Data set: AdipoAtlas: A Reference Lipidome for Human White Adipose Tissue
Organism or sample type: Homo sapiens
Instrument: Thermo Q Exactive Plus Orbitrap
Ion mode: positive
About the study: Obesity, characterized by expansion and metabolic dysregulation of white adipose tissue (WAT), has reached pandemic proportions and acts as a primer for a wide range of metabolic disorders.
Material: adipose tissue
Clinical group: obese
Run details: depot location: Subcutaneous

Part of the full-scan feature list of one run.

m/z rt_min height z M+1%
819.650 7.70 2.3e5 2 118
158.013 7.71 1.3e6 - -
214.085 7.72 5.6e5 - -
583.052 7.72 2.4e5 - -
772.641 7.73 6.8e5 - -
691.575 7.73 3.0e5 - -
635.373 7.73 2.4e5 - -
737.641 7.74 1.4e6 - -
413.312 7.74 9.9e5 2 56
344.192 7.74 4.1e5 - -
781.620 7.75 1.8e6 1 48
677.560 7.75 1.8e6 1 37
831.695 7.75 1.0e6 1 58
837.682 7.75 1.0e6 1 45
779.604 7.75 7.5e5 1 53
823.667 7.75 6.0e5 1 56
829.717 7.75 6.0e5 1 50
398.288 7.75 6.0e5 2 41
795.635 7.75 4.9e5 1 40
755.607 7.75 4.8e5 1 62
563.848 7.75 3.3e5 2 42
797.594 7.75 2.8e5 - -
419.809 7.75 2.6e5 - -
434.327 7.75 2.5e5 - -
388.801 7.76 9.8e5 2 59
873.558 7.76 3.7e5 1 66
825.625 7.76 3.0e5 1 60
427.328 7.77 4.4e5 - -
583.387 7.77 2.6e5 3 59
425.836 7.77 2.5e5 2 65
158.013 7.78 1.4e6 - -
743.606 7.78 8.4e5 1 42
399.296 7.78 7.1e5 2 51
433.825 7.78 4.3e5 - -
420.320 7.78 3.6e5 - -
175.985 7.80 1.1e6 - -
406.295 7.80 3.1e5 - -
767.604 7.80 2.5e5 1 51
751.572 7.81 1.3e6 1 47
769.562 7.81 5.1e5 1 56
